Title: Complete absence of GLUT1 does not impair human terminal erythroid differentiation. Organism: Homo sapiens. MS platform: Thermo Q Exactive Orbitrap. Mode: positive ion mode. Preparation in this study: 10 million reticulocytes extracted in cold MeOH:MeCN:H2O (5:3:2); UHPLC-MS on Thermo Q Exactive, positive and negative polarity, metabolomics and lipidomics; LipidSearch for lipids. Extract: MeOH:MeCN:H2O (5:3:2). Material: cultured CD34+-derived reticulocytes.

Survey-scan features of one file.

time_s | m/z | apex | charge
85 | 143.040 | 2.7e4 | -
85 | 463.130 | 2.4e4 | 1
85 | 122.020 | 2.1e4 | -
85 | 97.040 | 1.3e4 | -
85 | 90.977 | 9.4e3 | -
85 | 238.927 | 8.3e3 | -
85 | 197.154 | 6.8e3 | -
86 | 283.263 | 1.9e4 | -
86 | 107.951 | 1.5e4 | -
86 | 299.061 | 1.4e4 | -
86 | 121.966 | 1.2e4 | -
86 | 110.522 | 8.6e3 | -
86 | 97.992 | 8.3e3 | -
86 | 224.063 | 2.3e4 | -
86 | 413.266 | 1.7e4 | -
86 | 150.044 | 9.4e3 | -
86 | 169.990 | 7.4e3 | -
86 | 668.176 | 7.2e3 | -
87 | 79.520 | 1.2e4 | -
87 | 83.040 | 1.2e4 | -
87 | 192.065 | 8.6e3 | -
87 | 120.056 | 6.7e3 | -
87 | 138.986 | 3.3e4 | -
87 | 72.029 | 1.6e4 | -
87 | 163.075 | 9.4e3 | -
88 | 88.024 | 4.9e4 | -
88 | 149.060 | 1.6e4 | -
88 | 75.045 | 1.5e4 | -
88 | 209.092 | 1.4e4 | -
88 | 112.007 | 1.1e4 | -
88 | 166.086 | 1.8e5 | 1
88 | 120.081 | 1.6e5 | 1
88 | 159.969 | 1.3e5 | -
88 | 380.148 | 1.2e5 | 1
88 | 171.993 | 2.4e4 | -
88 | 399.347 | 1.4e4 | -
88 | 217.960 | 1.3e4 | -
88 | 183.102 | 9.6e3 | -
88 | 70.515 | 9.5e3 | -
88 | 133.101 | 9.3e3 | -
